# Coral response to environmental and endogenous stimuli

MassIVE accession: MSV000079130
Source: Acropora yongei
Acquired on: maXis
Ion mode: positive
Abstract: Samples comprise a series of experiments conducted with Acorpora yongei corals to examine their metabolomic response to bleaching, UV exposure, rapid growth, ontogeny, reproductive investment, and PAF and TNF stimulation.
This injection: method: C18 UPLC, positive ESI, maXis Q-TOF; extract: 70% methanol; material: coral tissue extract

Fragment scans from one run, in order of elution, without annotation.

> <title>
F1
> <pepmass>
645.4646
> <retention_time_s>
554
|mass/charge|relative abundance|
|---|---|
|625.499|142|
|547.545|119|
|546.809|112|
|525.454|126|
|519.492|570|
|518.492|849|
|502.482|130|
|501.487|319|
|500.481|999|
|459.297|110|
|263.250|287|
|262.251|440|
|245.228|114|
|109.102|132|

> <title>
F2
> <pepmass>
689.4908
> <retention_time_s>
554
|mass/charge|relative abundance|
|---|---|
|687.477|946|
|552.384|637|
|382.888|606|
|376.119|648|
|352.895|563|
|333.271|553|
|301.157|563|
|267.168|882|
|226.950|999|
|216.928|563|
|200.947|648|
|169.992|701|
|158.964|606|
|125.133|691|

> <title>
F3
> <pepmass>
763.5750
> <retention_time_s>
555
|mass/charge|relative abundance|
|---|---|
|489.890|220|
|413.280|152|
|409.243|150|
|394.299|394|
|393.295|999|
|352.894|362|
|331.179|150|
|307.096|154|
|226.959|290|
|216.924|213|
|207.997|138|
|200.951|165|
|175.143|134|
|167.092|145|

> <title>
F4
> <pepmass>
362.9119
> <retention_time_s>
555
|mass/charge|relative abundance|
|---|---|
|361.242|443|
|361.104|181|
|360.323|143|
|241.206|151|
|233.115|230|
|226.948|277|
|181.047|184|
|175.143|137|
|159.960|154|
|158.964|999|
|155.014|151|
|150.025|184|
|149.030|166|
|104.974|146|

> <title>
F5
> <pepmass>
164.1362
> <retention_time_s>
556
|mass/charge|relative abundance|
|---|---|
|150.120|91|
|149.119|236|
|148.111|216|
|136.107|106|
|135.124|100|
|135.103|999|
|134.096|609|
|132.075|79|
|121.083|100|
|120.077|130|
|118.068|85|
|107.072|108|

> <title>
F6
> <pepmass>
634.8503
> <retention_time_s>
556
|mass/charge|relative abundance|
|---|---|
|545.369|144|
|405.200|149|
|362.924|195|
|353.259|132|
|323.245|144|
|294.936|238|
|289.154|139|
|287.124|130|
|280.149|144|
|253.881|137|
|245.173|149|
|226.951|999|
|142.939|173|
|108.053|137|

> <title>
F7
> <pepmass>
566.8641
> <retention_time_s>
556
|mass/charge|relative abundance|
|---|---|
|518.905|100|
|475.380|69|
|420.889|93|
|417.251|67|
|388.086|102|
|294.938|76|
|264.116|114|
|237.122|67|
|231.172|74|
|226.948|999|
|223.137|97|
|213.126|114|
|159.969|90|
|158.964|232|

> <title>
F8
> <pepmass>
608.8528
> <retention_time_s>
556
|mass/charge|relative abundance|
|---|---|
|592.441|308|
|517.404|161|
|336.923|222|
|335.260|222|
|331.227|187|
|257.183|179|
|253.136|161|
|218.197|174|
|213.114|270|
|200.951|999|
|199.147|310|
|191.009|187|
|185.133|172|
|123.076|164|

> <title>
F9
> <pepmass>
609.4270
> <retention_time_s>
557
|mass/charge|relative abundance|
|---|---|
|411.256|240|
|336.923|310|
|336.256|246|
|335.256|376|
|331.221|273|
|291.225|270|
|268.928|280|
|213.161|280|
|200.951|999|
|187.153|236|
|173.133|363|
|169.125|266|
|129.054|343|
|109.102|236|

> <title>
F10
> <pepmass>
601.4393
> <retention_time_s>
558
|mass/charge|relative abundance|
|---|---|
|599.522|632|
|598.898|509|
|598.733|663|
|567.285|561|
|401.407|693|
|385.171|469|
|329.241|550|
|308.171|500|
|262.918|500|
|261.065|530|
|243.943|581|
|226.955|999|
|158.963|489|
|107.964|509|

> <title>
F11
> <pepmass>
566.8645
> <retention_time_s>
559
|mass/charge|relative abundance|
|---|---|
|531.844|86|
|526.930|63|
|497.317|66|
|449.298|68|
|381.297|66|
|294.935|76|
|294.214|78|
|285.930|104|
|265.959|76|
|243.939|79|
|228.958|73|
|226.951|999|
|158.962|344|
|90.977|66|

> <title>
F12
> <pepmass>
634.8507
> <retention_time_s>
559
|mass/charge|relative abundance|
|---|---|
|470.375|111|
|367.279|128|
|362.923|111|
|298.851|100|
|294.943|111|
|265.109|115|
|247.126|111|
|227.953|115|
|226.950|999|
|217.103|155|
|200.955|147|
|158.962|304|
|150.127|102|
|98.098|111|

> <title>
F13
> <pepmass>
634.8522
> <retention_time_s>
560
|mass/charge|relative abundance|
|---|---|
|632.459|122|
|499.824|165|
|461.373|114|
|451.322|105|
|362.917|122|
|295.955|114|
|285.241|109|
|242.949|107|
|227.963|109|
|226.950|999|
|200.948|153|
|198.123|128|
|195.927|155|
|158.962|210|

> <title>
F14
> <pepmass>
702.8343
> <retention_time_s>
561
|mass/charge|relative abundance|
|---|---|
|699.441|97|
|641.510|95|
|569.381|98|
|507.305|106|
|494.805|111|
|427.104|95|
|411.231|97|
|378.911|117|
|362.921|448|
|294.939|145|
|260.040|100|
|256.175|104|
|226.951|999|
|158.964|123|

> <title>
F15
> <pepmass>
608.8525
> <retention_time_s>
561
|mass/charge|relative abundance|
|---|---|
|509.373|118|
|402.867|113|
|379.919|120|
|378.927|125|
|337.276|115|
|336.926|272|
|335.247|127|
|317.169|118|
|265.946|221|
|226.950|118|
|200.950|999|
|147.126|161|
|123.081|125|
|122.074|152|

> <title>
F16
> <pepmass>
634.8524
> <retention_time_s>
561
|mass/charge|relative abundance|
|---|---|
|632.359|76|
|576.116|89|
|434.893|84|
|397.279|100|
|388.184|100|
|364.911|82|
|362.926|266|
|325.212|76|
|312.149|112|
|305.257|76|
|294.936|211|
|226.951|999|
|223.127|113|
|158.963|232|

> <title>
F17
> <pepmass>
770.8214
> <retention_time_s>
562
|mass/charge|relative abundance|
|---|---|
|768.591|426|
|709.514|395|
|631.459|125|
|501.352|173|
|430.908|213|
|363.936|140|
|362.926|266|
|306.897|121|
|294.934|202|
|270.150|138|
|226.952|999|
|199.150|127|
|184.075|230|
|125.091|136|

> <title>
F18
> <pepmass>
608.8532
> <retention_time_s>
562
|mass/charge|relative abundance|
|---|---|
|540.472|93|
|535.417|93|
|471.340|104|
|447.917|113|
|344.213|98|
|336.928|165|
|264.126|88|
|259.216|106|
|226.948|163|
|201.953|104|
|200.951|999|
|184.078|113|
|174.956|96|
|132.985|83|

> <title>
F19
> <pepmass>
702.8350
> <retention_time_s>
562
|mass/charge|relative abundance|
|---|---|
|700.447|121|
|568.883|126|
|566.313|126|
|511.415|112|
|430.908|218|
|393.302|132|
|362.923|549|
|298.037|137|
|294.951|139|
|261.107|123|
|244.170|139|
|226.950|999|
|193.077|119|
|158.961|181|

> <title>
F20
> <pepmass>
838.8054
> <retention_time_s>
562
|mass/charge|relative abundance|
|---|---|
|836.617|218|
|835.579|221|
|770.581|212|
|768.565|237|
|710.505|193|
|498.899|411|
|460.933|209|
|430.914|999|
|363.939|202|
|362.921|339|
|295.936|209|
|226.952|557|
|184.073|314|
|158.962|498|

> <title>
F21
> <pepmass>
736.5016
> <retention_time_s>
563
|mass/charge|relative abundance|
|---|---|
|706.836|304|
|689.379|315|
|566.884|293|
|514.871|282|
|430.915|385|
|390.303|261|
|362.933|282|
|310.933|299|
|285.937|331|
|285.210|380|
|268.852|326|
|242.924|309|
|226.951|999|
|215.108|391|

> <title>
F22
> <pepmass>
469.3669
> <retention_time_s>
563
|mass/charge|relative abundance|
|---|---|
|467.496|292|
|467.208|251|
|466.537|304|
|465.454|263|
|430.429|257|
|403.214|269|
|353.220|286|
|285.940|421|
|259.110|245|
|226.957|216|
|200.954|999|
|158.958|263|
|114.974|251|
|107.047|263|

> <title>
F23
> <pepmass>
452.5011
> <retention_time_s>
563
|mass/charge|relative abundance|
|---|---|
|450.455|261|
|433.258|722|
|391.204|399|
|307.151|876|
|302.142|538|
|249.923|999|
|243.281|415|
|242.285|722|
|232.092|830|
|209.108|553|
|200.942|676|
|158.961|768|
|152.108|861|
|126.896|907|

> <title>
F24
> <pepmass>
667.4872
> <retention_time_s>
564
|mass/charge|relative abundance|
|---|---|
|562.491|157|
|561.506|215|
|560.499|535|
|543.491|186|
|542.492|999|
|540.477|142|
|482.391|136|
|363.931|116|
|333.221|128|
|283.262|122|
|226.952|237|
|200.951|182|
|148.013|946|
|130.005|163|

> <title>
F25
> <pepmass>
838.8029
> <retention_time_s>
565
|mass/charge|relative abundance|
|---|---|
|835.582|399|
|834.545|214|
|768.592|269|
|566.896|243|
|498.910|360|
|431.908|295|
|430.912|999|
|362.930|541|
|312.107|221|
|294.937|480|
|237.110|224|
|226.949|668|
|184.071|522|
|109.142|224|

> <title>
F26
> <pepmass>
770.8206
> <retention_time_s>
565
|mass/charge|relative abundance|
|---|---|
|768.582|382|
|710.513|218|
|709.515|485|
|585.509|164|
|563.556|171|
|498.846|126|
|492.775|132|
|430.909|350|
|362.924|517|
|294.932|199|
|246.171|132|
|226.951|999|
|158.964|135|
|146.981|211|

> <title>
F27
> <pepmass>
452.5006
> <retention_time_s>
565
|mass/charge|relative abundance|
|---|---|
|438.370|655|
|413.242|966|
|393.302|590|
|385.229|803|
|385.175|328|
|309.889|639|
|307.197|606|
|270.310|606|
|256.287|835|
|252.272|933|
|243.275|983|
|175.146|999|
|158.974|803|
|152.065|541|

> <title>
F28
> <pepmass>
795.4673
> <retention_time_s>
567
|mass/charge|relative abundance|
|---|---|
|793.558|130|
|781.386|110|
|737.483|116|
|641.411|97|
|608.888|97|
|499.892|97|
|430.898|95|
|294.933|157|
|243.944|110|
|243.086|100|
|226.954|194|
|187.077|112|
|185.078|164|
|184.074|999|

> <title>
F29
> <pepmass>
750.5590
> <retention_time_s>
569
|mass/charge|relative abundance|
|---|---|
|526.338|146|
|421.268|143|
|350.015|156|
|322.240|163|
|255.236|151|
|226.953|151|
|225.135|181|
|201.959|141|
|200.947|259|
|186.073|173|
|185.075|146|
|184.071|999|
|158.963|138|
|104.105|181|

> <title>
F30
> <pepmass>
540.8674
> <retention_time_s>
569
|mass/charge|relative abundance|
|---|---|
|537.583|165|
|507.780|132|
|465.533|145|
|437.166|165|
|362.918|165|
|320.869|199|
|313.268|179|
|272.944|186|
|226.955|203|
|200.951|999|
|172.099|169|
|158.973|165|
|150.129|257|
|135.010|169|

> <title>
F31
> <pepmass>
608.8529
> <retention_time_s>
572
|mass/charge|relative abundance|
|---|---|
|576.400|94|
|554.185|101|
|375.936|83|
|373.247|78|
|371.197|91|
|352.149|81|
|336.926|78|
|266.964|91|
|265.960|111|
|226.951|186|
|200.952|999|
|172.113|114|
|164.923|75|
|161.114|88|

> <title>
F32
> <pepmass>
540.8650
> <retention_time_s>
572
|mass/charge|relative abundance|
|---|---|
|479.338|131|
|431.303|177|
|419.307|126|
|407.825|124|
|336.932|139|
|270.963|134|
|258.180|134|
|226.949|220|
|211.097|136|
|200.952|999|
|174.957|121|
|158.966|149|
|138.075|126|
|107.964|111|

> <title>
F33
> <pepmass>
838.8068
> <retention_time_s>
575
|mass/charge|relative abundance|
|---|---|
|779.472|204|
|772.529|178|
|539.250|200|
|498.901|330|
|466.537|184|
|431.911|304|
|430.914|999|
|362.924|782|
|294.940|304|
|265.961|181|
|226.990|197|
|226.950|805|
|184.073|472|
|129.986|168|

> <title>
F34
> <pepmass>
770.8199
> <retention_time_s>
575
|mass/charge|relative abundance|
|---|---|
|768.591|331|
|711.511|122|
|710.526|120|
|709.517|241|
|525.224|122|
|430.912|352|
|365.207|120|
|363.932|162|
|362.922|348|
|294.937|179|
|243.946|117|
|226.950|999|
|184.069|209|
|158.967|139|

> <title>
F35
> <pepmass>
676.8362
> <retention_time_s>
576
|mass/charge|relative abundance|
|---|---|
|609.290|101|
|451.216|86|
|446.897|100|
|404.922|118|
|379.904|104|
|336.924|370|
|315.102|87|
|242.924|107|
|226.951|243|
|217.018|86|
|201.957|101|
|200.950|999|
|158.962|162|
|157.014|90|

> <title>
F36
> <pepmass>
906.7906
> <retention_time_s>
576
|mass/charge|relative abundance|
|---|---|
|689.506|194|
|634.872|187|
|566.889|227|
|499.893|197|
|498.905|579|
|497.854|230|
|452.133|237|
|430.911|999|
|363.941|194|
|362.932|444|
|336.921|194|
|265.962|197|
|226.949|187|
|158.958|181|

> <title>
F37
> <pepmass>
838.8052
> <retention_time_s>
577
|mass/charge|relative abundance|
|---|---|
|770.574|155|
|768.595|396|
|566.893|263|
|543.493|148|
|499.905|181|
|498.899|319|
|467.520|171|
|431.931|174|
|430.917|999|
|362.928|671|
|294.940|150|
|271.021|138|
|226.951|825|
|200.951|138|

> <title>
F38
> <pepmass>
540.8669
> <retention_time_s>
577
|mass/charge|relative abundance|
|---|---|
|537.617|128|
|507.786|141|
|503.833|128|
|360.043|119|
|311.939|119|
|226.948|392|
|222.905|123|
|200.952|999|
|197.969|128|
|183.102|116|
|174.949|112|
|158.964|253|
|150.127|130|
|129.989|114|

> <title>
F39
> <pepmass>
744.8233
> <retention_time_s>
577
|mass/charge|relative abundance|
|---|---|
|608.872|270|
|540.874|328|
|472.901|346|
|472.806|176|
|467.535|211|
|447.918|161|
|404.913|270|
|393.303|158|
|336.930|278|
|226.950|378|
|184.072|999|
|161.104|182|
|158.966|264|
|150.127|158|

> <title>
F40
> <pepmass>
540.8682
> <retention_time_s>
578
|mass/charge|relative abundance|
|---|---|
|539.119|70|
|538.578|78|
|522.539|70|
|310.931|71|
|294.134|75|
|265.954|66|
|263.157|102|
|226.948|76|
|201.962|96|
|200.952|999|
|197.978|83|
|184.973|83|
|158.964|73|
|135.006|92|

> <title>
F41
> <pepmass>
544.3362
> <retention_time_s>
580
|mass/charge|relative abundance|
|---|---|
|395.310|505|
|336.935|548|
|298.911|591|
|275.079|484|
|273.207|623|
|269.209|505|
|253.098|537|
|226.948|999|
|202.956|656|
|201.954|548|
|200.952|516|
|193.080|623|
|174.933|527|
|124.119|602|

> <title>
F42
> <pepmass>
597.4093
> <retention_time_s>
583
|mass/charge|relative abundance|
|---|---|
|449.408|562|
|420.895|583|
|394.886|634|
|352.921|520|
|349.199|583|
|330.056|634|
|324.935|500|
|249.104|500|
|228.260|510|
|226.948|926|
|216.915|510|
|200.953|999|
|158.963|780|
|152.062|614|

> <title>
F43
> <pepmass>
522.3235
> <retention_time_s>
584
|mass/charge|relative abundance|
|---|---|
|519.276|425|
|485.817|643|
|461.366|574|
|457.829|524|
|455.337|653|
|388.127|495|
|385.188|455|
|336.923|999|
|324.149|495|
|301.208|396|
|252.877|455|
|227.197|465|
|226.952|435|
|200.949|633|

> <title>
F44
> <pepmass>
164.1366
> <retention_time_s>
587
|mass/charge|relative abundance|
|---|---|
|151.016|52|
|150.122|75|
|149.120|132|
|148.111|137|
|136.108|252|
|135.104|999|
|134.096|705|
|133.072|72|
|121.084|61|
|120.079|89|
|117.056|74|
|107.962|86|
|107.079|86|
|91.055|77|

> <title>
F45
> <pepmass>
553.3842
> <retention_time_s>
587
|mass/charge|relative abundance|
|---|---|
|551.630|500|
|518.325|508|
|487.357|466|
|486.361|458|
|467.348|749|
|385.273|433|
|235.049|483|
|226.957|550|
|207.134|441|
|200.952|999|
|197.969|433|
|158.960|608|
|138.087|525|
|129.982|749|

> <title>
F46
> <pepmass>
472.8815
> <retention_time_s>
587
|mass/charge|relative abundance|
|---|---|
|470.528|732|
|435.329|774|
|378.908|591|
|362.339|619|
|354.202|676|
|339.158|774|
|293.178|591|
|271.087|563|
|231.136|661|
|216.937|703|
|200.948|718|
|176.106|703|
|158.964|999|
|145.101|605|

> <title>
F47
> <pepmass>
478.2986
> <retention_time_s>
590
|mass/charge|relative abundance|
|---|---|
|476.536|573|
|476.377|560|
|476.328|533|
|475.319|999|
|441.222|666|
|409.296|626|
|374.310|879|
|343.875|746|
|339.321|652|
|310.308|652|
|307.953|906|
|230.929|679|
|147.046|652|
|137.054|826|

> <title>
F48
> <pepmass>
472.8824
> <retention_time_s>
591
|mass/charge|relative abundance|
|---|---|
|470.263|113|
|453.344|120|
|403.326|124|
|378.817|120|
|369.196|120|
|336.922|126|
|307.098|150|
|272.913|111|
|265.958|120|
|226.949|270|
|200.953|999|
|158.964|116|
|135.003|197|
|132.987|263|

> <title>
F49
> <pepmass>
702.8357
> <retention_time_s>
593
|mass/charge|relative abundance|
|---|---|
|699.515|78|
|657.458|63|
|632.466|65|
|591.548|68|
|582.866|66|
|430.910|225|
|417.938|74|
|363.928|124|
|362.925|181|
|294.941|232|
|227.951|276|
|227.064|73|
|226.950|999|
|158.964|132|

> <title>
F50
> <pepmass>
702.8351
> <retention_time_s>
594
|mass/charge|relative abundance|
|---|---|
|566.883|51|
|530.223|49|
|505.322|62|
|472.469|51|
|444.912|50|
|430.915|196|
|388.863|61|
|362.924|281|
|296.867|49|
|294.939|178|
|226.950|999|
|200.955|70|
|163.116|50|
|158.965|113|

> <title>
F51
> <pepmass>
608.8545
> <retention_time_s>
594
|mass/charge|relative abundance|
|---|---|
|394.879|98|
|362.934|100|
|336.922|335|
|268.935|182|
|265.961|178|
|243.947|123|
|243.077|125|
|242.938|114|
|226.950|168|
|203.209|106|
|202.971|138|
|200.952|999|
|197.077|127|
|129.993|140|

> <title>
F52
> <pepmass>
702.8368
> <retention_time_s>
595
|mass/charge|relative abundance|
|---|---|
|700.510|58|
|585.383|54|
|498.918|46|
|480.540|46|
|430.909|64|
|405.264|48|
|362.927|135|
|362.824|45|
|336.925|53|
|294.940|127|
|227.955|68|
|226.950|999|
|158.965|80|
|140.955|61|

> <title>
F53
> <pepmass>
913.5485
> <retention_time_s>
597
|mass/charge|relative abundance|
|---|---|
|847.760|100|
|847.594|109|
|846.591|419|
|845.777|82|
|845.596|999|
|776.550|108|
|710.454|86|
|546.364|89|
|540.897|86|
|447.349|95|
|430.901|103|
|404.907|100|
|227.950|105|
|226.950|241|

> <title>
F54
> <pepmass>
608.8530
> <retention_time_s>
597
|mass/charge|relative abundance|
|---|---|
|606.451|135|
|606.299|110|
|498.913|120|
|475.874|125|
|475.384|112|
|404.911|161|
|338.939|103|
|337.935|170|
|336.927|999|
|270.994|112|
|226.950|187|
|201.954|127|
|200.951|539|
|158.962|239|

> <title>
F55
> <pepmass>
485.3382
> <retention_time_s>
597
|mass/charge|relative abundance|
|---|---|
|483.209|735|
|482.556|735|
|482.264|808|
|468.367|999|
|465.250|750|
|349.189|867|
|335.178|632|
|290.882|882|
|244.288|808|
|241.157|632|
|203.002|706|
|172.112|720|
|158.961|617|
|110.035|661|

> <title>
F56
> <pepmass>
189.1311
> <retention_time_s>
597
|mass/charge|relative abundance|
|---|---|
|187.128|112|
|175.135|129|
|174.116|136|
|173.108|146|
|172.116|202|
|171.093|172|
|160.112|562|
|150.120|142|
|149.118|919|
|148.110|275|
|145.084|165|
|134.096|999|
|118.971|116|
|106.903|146|

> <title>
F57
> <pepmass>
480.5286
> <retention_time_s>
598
|mass/charge|relative abundance|
|---|---|
|477.316|536|
|463.264|365|
|441.295|317|
|433.881|317|
|420.194|353|
|400.876|524|
|343.146|560|
|301.057|730|
|251.978|646|
|242.283|572|
|187.008|633|
|179.170|670|
|107.970|999|
|104.103|646|

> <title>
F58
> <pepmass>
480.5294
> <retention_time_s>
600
|mass/charge|relative abundance|
|---|---|
|478.283|311|
|465.238|401|
|414.256|385|
|391.332|360|
|367.906|319|
|365.981|573|
|270.101|573|
|256.290|426|
|251.155|336|
|242.280|999|
|237.113|573|
|195.104|491|
|128.949|590|
|117.069|426|

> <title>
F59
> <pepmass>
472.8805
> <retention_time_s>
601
|mass/charge|relative abundance|
|---|---|
|471.317|198|
|448.857|62|
|441.337|72|
|406.334|81|
|402.333|102|
|399.925|72|
|296.945|68|
|268.936|69|
|265.957|126|
|226.953|84|
|200.980|62|
|200.952|999|
|158.962|85|
|134.997|69|

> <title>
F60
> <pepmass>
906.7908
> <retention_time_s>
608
|mass/charge|relative abundance|
|---|---|
|768.578|181|
|568.895|181|
|566.890|291|
|499.906|195|
|498.898|520|
|430.912|841|
|375.924|160|
|364.917|136|
|362.924|925|
|294.940|243|
|226.949|999|
|203.012|148|
|158.961|248|
|145.957|143|
